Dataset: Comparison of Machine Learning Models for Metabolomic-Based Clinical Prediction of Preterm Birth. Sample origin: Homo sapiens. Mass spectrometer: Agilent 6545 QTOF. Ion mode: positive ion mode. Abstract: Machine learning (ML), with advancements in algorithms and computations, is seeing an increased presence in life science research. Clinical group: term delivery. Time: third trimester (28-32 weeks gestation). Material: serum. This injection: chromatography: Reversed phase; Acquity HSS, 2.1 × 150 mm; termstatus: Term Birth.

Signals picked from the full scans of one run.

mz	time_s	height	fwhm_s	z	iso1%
344.193	271	8.1e2	5	-	-
175.075	271	2.0e3	3	-	-
194.115	271	9.3e2	4	-	-
260.154	271	1.9e3	11	-	-
848.487	271	1.8e3	22	-	-
511.286	271	1.1e3	15	-	-
651.297	272	6.7e2	3	-	-
541.814	272	8.0e2	11	2	88
476.267	272	6.4e2	9	-	-
566.329	272	3.4e3	11	1	33
561.810	272	1.2e3	12	2	62
191.028	272	9.0e2	3	-	-
985.570	273	2.1e3	15	1	53
552.805	273	1.4e3	13	2	76
959.555	273	1.2e3	22	-	-
617.344	273	1.1e3	13	-	-
857.486	273	7.8e2	10	1	59
531.325	273	7.5e2	9	-	-
616.342	273	7.4e2	16	2	53
495.240	273	7.4e2	3	-	-
671.875	273	6.6e2	20	-	-
505.272	273	6.4e2	20	-	-
560.805	273	6.8e2	10	-	-
123.044	273	6.0e2	4	-	-
608.339	273	1.8e3	17	1	38
324.142	273	1.1e3	6	-	-
309.126	273	1.0e3	5	-	-
664.376	273	1.0e3	17	-	-
166.086	273	8.0e2	5	-	-
731.407	273	7.1e2	15	-	-
269.099	274	1.9e3	3	-	-
530.823	274	1.2e3	12	-	-
170.117	274	8.6e2	3	-	-
617.846	274	8.1e2	8	-	-
210.109	274	4.8e3	3	-	-
253.140	274	1.0e3	6	-	-
248.125	274	8.7e2	3	-	-
204.063	274	6.7e2	3	-	-
386.203	274	2.6e3	4	1	20
589.376	274	9.6e2	4	-	-
